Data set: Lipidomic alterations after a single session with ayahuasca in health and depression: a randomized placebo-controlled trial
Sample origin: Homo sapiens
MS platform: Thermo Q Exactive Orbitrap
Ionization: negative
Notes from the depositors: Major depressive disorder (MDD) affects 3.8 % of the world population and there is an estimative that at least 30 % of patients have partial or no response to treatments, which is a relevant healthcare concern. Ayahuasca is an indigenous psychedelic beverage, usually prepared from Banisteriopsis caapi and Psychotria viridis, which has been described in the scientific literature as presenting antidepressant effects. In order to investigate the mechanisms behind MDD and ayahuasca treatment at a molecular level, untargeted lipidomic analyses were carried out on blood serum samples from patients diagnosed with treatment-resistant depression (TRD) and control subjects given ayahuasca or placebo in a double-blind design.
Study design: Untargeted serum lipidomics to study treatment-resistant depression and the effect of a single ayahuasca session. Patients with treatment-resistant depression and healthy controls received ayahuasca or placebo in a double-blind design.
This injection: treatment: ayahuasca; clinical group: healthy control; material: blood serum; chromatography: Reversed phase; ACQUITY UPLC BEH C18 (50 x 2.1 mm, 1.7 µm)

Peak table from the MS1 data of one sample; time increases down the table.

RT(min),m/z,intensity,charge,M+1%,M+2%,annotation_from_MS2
2.04,247.1702,7.5e5,1,17,-,
2.08,277.2173,1.1e6,1,20,-,
2.17,227.2016,4.0e6,1,13,-,
2.23,327.2329,1.6e6,1,25,-,
2.23,374.8945,7.0e5,-,-,-,
2.31,156.9908,4.6e6,1,4,7,
2.45,253.2173,1.6e6,1,16,-,
2.62,303.2330,3.6e6,1,22,2,
2.76,205.1597,9.1e5,1,19,-,
2.93,361.2360,6.0e5,1,24,-,
2.94,279.2329,1.5e7,1,19,2,
2.94,375.2207,6.3e5,1,16,-,
2.97,232.9246,5.5e6,-,-,-,
2.98,370.8687,7.8e5,1,28,-,
2.98,292.9459,5.8e5,-,-,-,
3.01,292.8916,1.9e6,-,-,-,
3.01,310.9021,1.8e6,-,-,-,
3.01,234.9215,5.7e5,-,-,-,
3.04,233.9242,8.0e5,1,14,-,
3.09,209.9690,5.6e5,-,-,-,
3.14,301.1660,7.4e6,1,12,5,
3.14,361.1872,7.0e6,1,22,5,
3.17,348.2755,7.0e5,1,18,-,
3.26,167.9317,3.4e6,-,-,-,
3.30,235.9535,1.2e6,-,-,-,
3.36,456.9953,7.0e5,1,16,-,
3.39,208.9346,1.9e6,-,-,-,
3.41,270.9261,5.9e5,-,-,-,
3.42,359.0147,1.9e6,1,24,-,
3.44,201.0255,2.5e7,1,11,14,
3.44,187.0098,1.1e6,-,-,-,
3.44,237.9924,6.0e5,1,17,-,
3.45,236.9922,4.2e6,-,-,-,
3.45,254.9486,2.1e6,-,-,-,
3.45,219.0069,7.9e5,-,-,-,
3.46,286.9120,2.1e6,-,-,-,
3.47,374.9921,2.6e6,-,-,-,
3.47,283.0286,2.2e6,1,16,-,
3.47,220.9959,1.6e6,-,-,-,
3.47,288.9090,9.4e5,-,-,-,
3.50,238.9895,6.3e5,-,-,-,
3.55,313.9310,2.7e6,-,-,-,
3.64,364.8890,6.7e5,-,-,-,
3.65,391.9082,9.4e5,-,-,-,
3.80,361.2596,1.1e6,1,21,-,C19H37O6-
3.93,255.2329,6.4e7,1,18,1,
3.93,351.2207,2.6e6,1,18,2,
3.93,337.2360,2.3e6,1,19,-,
3.93,413.2219,8.9e5,1,23,-,
3.95,210.9317,7.6e5,-,-,-,
4.25,169.9288,1.1e6,-,-,-,
4.41,281.2486,2.1e7,1,19,2,
4.41,377.2364,8.4e5,1,19,-,
4.41,363.2518,6.4e5,1,29,-,
4.90,269.2488,1.1e6,1,25,-,
5.22,389.2910,6.3e6,1,22,3,
5.22,695.3120,3.3e6,1,39,9,
5.22,365.2462,5.3e5,1,23,25,
5.42,519.2790,8.3e5,1,28,-,
5.42,489.2477,7.7e5,1,28,-,
5.43,441.2630,9.7e6,1,24,36,
5.43,124.9914,1.7e6,-,-,-,
5.43,112.9857,1.2e6,-,-,-,
5.43,353.0137,9.6e5,-,-,-,
5.43,380.0327,5.6e5,1,25,-,
5.43,540.3213,5.1e5,1,33,-,
5.44,389.2911,1.5e8,1,24,3,
5.44,365.2463,1.4e7,1,20,34,
5.44,375.2753,3.3e6,1,20,2,
5.44,470.2796,7.8e5,1,27,-,
5.44,317.0370,7.7e5,-,-,-,
5.60,167.9317,3.2e6,-,-,-,
5.61,578.3463,1.9e6,1,36,7,
5.82,283.2643,5.4e7,1,20,2,
5.82,379.2521,2.1e6,1,23,-,
5.82,365.2671,1.9e6,1,23,-,
5.88,313.9310,1.5e6,-,-,-,
6.38,554.3462,6.9e5,1,34,-,
6.64,146.9659,1.9e7,-,-,-,
6.92,391.9082,5.8e5,-,-,-,
6.99,169.9288,1.1e6,-,-,-,
7.04,554.3462,5.1e6,1,30,6,
7.09,417.3222,3.8e6,1,26,4,C23H45O6-
7.28,580.3619,8.3e5,-,-,-,
7.46,393.2778,1.1e7,1,21,29,
7.46,441.2629,1.1e7,1,25,35,
7.46,403.3065,2.4e6,1,26,5,
7.46,519.2789,1.3e6,1,34,6,
7.46,489.2476,1.0e6,1,27,38,
7.46,540.3210,8.1e5,1,41,-,
7.46,380.0326,5.6e5,1,25,-,
7.46,618.2985,5.5e5,1,36,17,
7.47,417.3222,9.0e7,1,25,4,
7.47,353.0137,6.1e5,1,22,41,
8.04,546.2590,2.1e6,-,-,-,
8.04,842.5921,8.6e5,-,-,-,
8.09,311.2956,1.1e6,1,22,-,
8.10,547.2613,7.2e5,-,-,-,
8.12,683.5943,1.0e6,-,-,-,C40H79N2O6-
8.20,279.2330,5.9e5,-,-,-,
8.22,519.2400,1.3e6,-,-,-,
8.22,844.6074,8.4e5,-,-,-,PC 36:2; C44H84NO8P [M+CH3COO]-
8.25,468.2818,3.7e7,-,-,-,
8.25,489.2474,1.7e6,-,-,-,
8.26,470.2797,2.2e6,-,-,-,
8.26,521.2373,6.9e5,-,-,-,
8.35,469.2839,1.0e7,-,-,-,
8.35,471.2815,6.5e5,-,-,-,
8.42,112.9857,1.9e6,-,-,-,
8.42,491.2435,8.0e5,-,-,-,
8.45,443.2476,1.2e7,1,31,11,
8.45,506.2430,1.8e6,1,26,-,
8.46,479.2241,2.3e6,1,28,41,
8.46,437.2767,5.4e5,1,38,-,
8.47,503.2140,1.7e6,1,41,14,
8.47,661.5260,1.4e6,1,55,15,
8.47,775.6136,5.0e5,-,-,-,
8.47,563.2347,5.0e5,-,-,-,
8.49,112.9856,2.1e6,-,-,-,
8.53,459.3281,6.2e5,1,38,-,
8.59,390.3125,2.4e6,-,-,-,
8.59,281.2487,6.8e5,1,23,-,
8.60,854.5927,5.1e5,-,-,-,
8.63,389.3094,1.0e7,-,-,-,
8.65,686.5687,5.6e5,-,-,-,
8.66,445.3536,2.6e6,1,24,-,
8.71,543.2296,7.5e5,-,-,-,
8.71,465.3517,7.0e5,-,-,-,
8.71,407.2824,5.1e5,-,-,-,
8.72,405.2862,8.1e6,-,-,-,
8.72,490.2510,5.4e5,-,-,-,
8.73,396.3480,1.7e6,-,-,-,
8.73,689.5580,1.5e6,1,52,-,
8.75,441.2632,2.7e7,1,25,36,
8.75,468.3081,4.4e6,-,-,-,
8.75,618.2990,4.0e6,1,44,18,
8.75,519.2790,3.8e6,1,32,10,
8.75,112.9857,2.4e6,-,-,-,
8.75,494.3416,1.7e6,-,-,-,
8.75,594.2790,1.0e6,-,-,-,
8.76,547.3131,7.1e5,-,-,-,
8.76,539.3251,7.1e5,-,-,-,
8.76,639.2644,6.0e5,1,46,-,
8.77,453.2882,1.1e6,-,-,-,
8.77,496.3128,7.7e5,-,-,-,
8.77,365.2664,6.7e5,-,-,-,
8.77,466.2750,5.7e5,-,-,-,
8.77,509.3584,5.2e5,-,-,-,
8.78,406.2891,2.0e6,1,12,-,
8.78,885.5504,1.8e6,1,61,25,
8.80,444.2628,2.7e6,-,-,-,
8.80,580.3389,5.6e5,-,-,-,
8.81,517.2654,5.7e5,1,37,-,
8.82,543.2849,2.3e6,-,-,-,
8.82,603.2512,7.9e5,-,-,-,
8.83,861.5504,5.9e5,1,57,-,
8.89,483.2637,7.8e5,-,-,-,
8.92,465.2631,6.1e5,1,33,-,
8.95,465.2799,1.4e6,1,32,-,
8.96,465.2731,1.8e6,-,-,-,
8.98,563.2349,6.3e5,-,-,-,
9.03,465.3075,2.7e8,1,35,7,
9.03,451.2921,1.7e7,1,26,-,
9.03,616.3261,4.8e6,-,-,-,
9.03,493.3387,4.8e6,-,-,-,
9.03,544.2866,9.2e5,-,-,-,
9.03,469.3112,6.6e5,-,-,-,
9.03,618.3245,6.4e5,-,-,-,
9.03,465.0410,5.2e5,-,-,-,
9.04,564.3441,2.0e6,1,34,-,
9.04,507.4780,5.0e5,-,-,-,
9.06,585.3313,6.5e5,-,-,-,
9.12,615.3242,1.0e7,-,-,-,
9.12,591.2800,4.9e6,1,47,50,
9.12,555.3031,2.6e6,1,46,-,
9.12,617.3232,2.0e6,-,-,-,
9.12,853.5891,8.4e5,-,-,-,
9.12,670.2979,6.5e5,-,-,-,
9.24,601.3088,8.9e5,-,-,-,
9.31,892.6082,5.0e5,-,-,-,
9.71,146.9660,8.2e6,-,-,-,
9.89,167.9317,1.0e6,-,-,-,
9.96,582.3778,1.6e6,1,37,9,LPC 18:0; C26H54NO7P [M+CH3COO]-
9.98,670.5744,1.2e6,1,40,18,
9.98,445.3688,6.2e5,-,-,-,
9.99,667.5999,2.9e6,1,43,11,
9.99,643.5552,7.8e5,1,36,36,
10.09,648.3248,6.9e5,1,42,-,
10.10,585.3293,3.1e6,1,48,19,
10.10,621.3054,5.4e5,1,45,42,
10.13,317.0370,1.5e6,-,-,-,
10.15,669.2963,1.1e6,-,-,-,
10.16,510.3291,1.6e6,1,43,-,
10.16,483.3100,1.4e6,-,-,-,
10.18,485.3065,5.3e5,-,-,-,
10.22,507.3544,1.7e7,1,34,6,
10.26,377.0582,7.4e5,1,22,-,
10.28,367.3582,7.0e5,1,38,-,
10.29,137.0275,5.5e5,-,-,-,
10.30,353.0137,7.6e5,-,-,-,
10.34,173.9575,9.9e5,-,-,-,
10.35,525.3300,9.6e5,-,-,-,
10.36,293.8913,5.3e5,-,-,-,
10.37,310.9022,2.1e6,-,-,-,
10.37,232.9790,8.8e5,-,-,-,
10.40,154.9474,4.6e6,-,-,-,
10.40,997.8294,8.9e5,1,69,-,
10.40,434.8615,8.1e5,1,39,-,
10.40,311.9018,5.5e5,-,-,-,
10.41,941.8062,7.1e5,1,77,-,
10.41,453.2890,6.1e5,-,-,-,
10.41,541.3477,6.1e5,-,-,-,
10.41,174.9547,5.9e5,-,-,-,
10.42,172.9579,7.9e6,-,-,-,
10.42,868.6081,1.8e6,-,-,-,PC 38:4; C46H84NO8P [M+CH3COO]-
10.42,965.8516,1.5e6,1,72,-,
10.43,490.8733,5.5e5,-,-,-,
10.43,187.0099,5.4e5,-,-,-,
10.44,591.5725,9.8e5,-,-,-,
10.44,615.2706,7.9e5,1,53,-,
10.44,801.2641,7.5e5,-,-,-,
10.44,330.8928,6.8e5,-,-,-,
10.44,802.2650,6.4e5,-,-,-,
10.44,768.3159,5.6e5,1,66,-,
10.44,766.2880,5.6e5,1,56,-,
10.44,803.2625,5.4e5,1,70,-,
10.46,232.9247,6.5e6,-,-,-,
10.46,127.0013,2.8e6,-,-,-,
10.46,519.2792,2.2e6,-,-,-,
10.46,470.2799,1.2e6,-,-,-,
10.46,675.2914,7.8e5,-,-,-,
10.46,765.2868,5.8e5,-,-,-,
10.46,392.9053,5.6e5,-,-,-,
10.46,315.9275,5.3e5,-,-,-,
10.47,254.9612,1.8e6,-,-,-,
10.47,741.2981,8.4e5,1,51,79,
10.47,687.3098,7.1e5,1,55,39,
10.47,474.8539,6.1e5,-,-,-,
10.48,292.9461,7.0e5,-,-,-,
10.49,314.9280,2.4e6,-,-,-,
10.49,254.9488,1.8e6,-,-,-,
10.49,284.9906,1.3e6,-,-,-,
10.49,155.9470,5.0e5,-,-,-,
10.50,521.2372,6.6e5,-,-,-,
10.50,448.9970,5.2e5,-,-,-,
10.51,412.8956,9.1e5,-,-,-,
10.51,400.9987,8.8e5,-,-,-,
10.51,406.2892,8.2e5,-,-,-,
10.51,660.3463,7.3e5,-,-,-,
10.51,561.2875,5.5e5,-,-,-,
10.51,520.2421,5.0e5,-,-,-,
10.53,537.3471,1.1e8,1,40,12,
10.53,513.3025,1.0e7,1,38,40,
10.53,523.3314,8.3e6,1,38,-,
10.53,451.2920,7.2e6,1,31,-,
10.53,477.3258,3.4e6,1,41,33,
10.53,591.3182,1.9e6,1,43,-,
10.53,286.9121,1.3e6,-,-,-,
10.54,540.3216,1.5e7,1,37,14,
10.54,443.2597,6.1e6,1,29,7,
10.54,442.2657,4.4e6,-,-,-,
10.54,292.8917,2.4e6,-,-,-,
10.54,657.3714,1.7e6,1,47,23,
10.54,597.3501,8.0e5,1,55,-,
10.54,633.3271,7.4e5,-,-,-,
10.54,381.3739,6.4e5,-,-,-,
10.54,394.9795,5.3e5,-,-,-,
10.54,603.2517,5.1e5,-,-,-,
10.55,869.6116,1.1e6,-,-,-,
10.55,219.0070,1.1e6,-,-,-,
10.55,270.9261,1.1e6,-,-,-,
10.55,239.0597,6.5e5,-,-,-,
10.55,465.2800,5.4e5,-,-,-,
10.55,547.3128,5.4e5,-,-,-,
10.56,236.9923,2.8e6,-,-,-,
10.56,208.9347,1.8e6,-,-,-,
10.56,374.8946,1.6e6,-,-,-,
10.56,543.2849,1.4e6,1,43,-,
10.56,216.9917,5.1e5,-,-,-,
10.57,441.2632,1.6e7,-,-,-,
10.57,202.9875,4.7e6,-,-,-,
10.57,519.2404,1.4e6,-,-,-,
10.57,233.9243,9.7e5,-,-,-,
10.57,370.8690,5.8e5,-,-,-,
10.59,705.3167,1.3e6,-,-,-,
10.59,645.2968,1.0e6,1,59,26,
10.59,706.3192,9.8e5,1,30,-,
10.59,210.9318,7.8e5,-,-,-,
10.59,723.2868,7.6e5,1,53,53,
10.59,288.9092,6.6e5,-,-,-,
10.59,594.2790,5.3e5,-,-,-,
10.60,366.9935,8.8e5,-,-,-,
10.60,234.9216,6.9e5,-,-,-,
10.60,708.2914,6.8e5,1,49,-,
10.60,681.2724,6.1e5,1,62,-,
10.60,390.9142,5.5e5,-,-,-,
10.61,818.5925,1.6e6,-,-,-,
10.61,451.4522,6.1e5,1,42,-,
10.62,389.3094,5.3e6,1,25,-,
10.62,565.3783,2.4e6,-,-,-,
10.62,336.9098,7.3e5,-,-,-,
10.62,675.5203,5.1e5,1,49,-,
10.63,299.0809,1.9e6,-,-,-,
10.63,301.1660,7.9e5,-,-,-,
10.63,543.2302,6.2e5,-,-,-,
10.63,742.3373,6.0e5,-,-,-,
10.63,375.9959,5.7e5,-,-,-,
10.63,568.3531,5.1e5,-,-,-,
10.63,476.9846,5.0e5,-,-,-,
10.66,274.9718,1.4e6,-,-,-,
10.66,566.3805,1.1e6,-,-,-,
10.66,360.9769,5.1e5,-,-,-,
10.66,581.4346,5.0e5,-,-,-,
10.67,374.9923,4.3e6,-,-,-,
10.67,215.0051,2.6e6,-,-,-,
10.67,605.4799,2.5e6,1,50,-,
10.67,352.9292,2.4e6,-,-,-,
10.67,216.9945,5.3e5,-,-,-,
10.68,627.3425,3.1e6,1,54,27,
10.68,741.3353,1.4e6,-,-,-,
10.68,414.8869,9.1e5,-,-,-,
10.68,418.9133,6.7e5,-,-,-,
10.68,336.9643,5.6e5,-,-,-,
10.68,217.0140,5.0e5,-,-,-,
10.69,687.3641,9.4e6,1,54,28,
10.69,690.3382,3.2e6,1,49,27,
10.69,663.3198,2.9e6,1,56,64,
10.69,747.3311,1.3e6,1,69,39,
10.70,819.5961,8.8e5,-,-,-,
10.70,673.3486,8.1e5,-,-,-,
10.71,223.0200,3.5e6,-,-,-,
10.71,220.9960,1.9e6,-,-,-,
10.71,633.6192,1.2e6,1,54,-,
10.71,434.9321,9.5e5,-,-,-,
10.71,516.9355,6.2e5,-,-,-,
10.73,465.4676,8.5e5,-,-,-,
10.73,318.9954,7.8e5,-,-,-,
10.73,352.9486,6.5e5,-,-,-,
10.73,216.9923,6.1e5,-,-,-,
10.74,299.0062,1.3e7,1,10,-,
10.74,228.0404,5.9e5,-,-,-,
10.74,611.3655,5.4e5,-,-,-,
10.75,396.9309,1.3e6,-,-,-,
10.75,395.3895,1.0e6,-,-,-,
10.75,358.9460,6.0e5,-,-,-,
10.75,651.5210,5.1e5,-,-,-,
10.76,677.5363,8.3e5,1,49,-,
10.76,143.0211,6.4e5,-,-,-,
10.76,837.3265,5.7e5,1,76,-,
10.77,250.9816,6.1e5,-,-,-,
10.79,218.9993,6.4e5,-,-,-,
10.82,305.0233,2.7e6,-,-,-,
10.82,520.2818,7.3e5,-,-,-,
10.83,456.9956,2.0e6,-,-,-,
10.83,538.9987,8.0e5,-,-,-,
10.86,627.5212,5.2e5,-,-,-,
10.87,623.5742,5.2e5,-,-,-,
10.88,409.4053,6.2e5,-,-,-,
10.89,675.6664,1.2e6,1,50,-,
10.89,493.4994,8.1e5,1,42,-,
10.89,679.5524,7.0e5,1,60,-,
10.91,216.9917,5.5e5,-,-,-,
10.94,507.5144,7.8e5,1,43,-,
10.95,463.0126,1.9e6,-,-,-,
10.95,379.2525,7.4e5,-,-,-,
10.97,381.0093,5.5e6,1,13,-,
10.97,609.3864,1.0e6,-,-,-,
10.98,655.5520,5.9e5,-,-,-,
10.98,949.8549,5.1e5,-,-,-,
10.99,387.0263,1.2e6,-,-,-,
11.00,651.6051,1.6e6,1,30,-,C40H79N2O4-
11.00,654.5799,5.9e5,-,-,-,
11.01,423.4211,7.5e5,-,-,-,
11.01,627.5598,5.6e5,1,41,-,
11.02,197.0487,1.2e7,-,-,-,C6H13O5S-
11.07,535.5461,8.9e5,-,-,-,
11.07,717.7134,8.9e5,1,61,-,
11.08,787.3775,1.2e6,1,72,37,
11.08,795.5691,5.2e5,-,-,-,
11.10,216.9923,5.2e5,-,-,-,
11.11,913.5566,6.5e5,1,62,41,
11.12,549.5616,8.9e5,1,42,-,
11.13,389.2735,1.3e6,1,28,-,
11.13,773.5978,8.1e5,1,50,-,
11.13,749.5527,6.2e5,-,-,-,
11.13,980.5636,5.6e5,-,-,-,
11.14,759.7604,7.8e5,-,-,-,
11.14,1003.5531,6.0e5,1,65,-,
11.16,137.0275,9.6e5,-,-,-,
11.16,198.0481,6.2e5,-,-,-,
11.17,829.5466,4.8e6,1,70,64,
11.17,856.5616,4.2e6,1,62,34,
11.17,855.5925,3.8e6,1,20,-,
11.17,929.6045,1.5e6,-,-,-,
11.17,907.5625,1.3e6,1,86,-,
11.17,794.5705,1.2e6,-,-,-,
11.17,935.5945,1.1e6,-,-,-,
11.17,1039.5293,6.7e5,1,91,94,
11.20,853.5908,1.3e7,1,65,-,
11.20,761.5980,2.0e6,-,-,-,
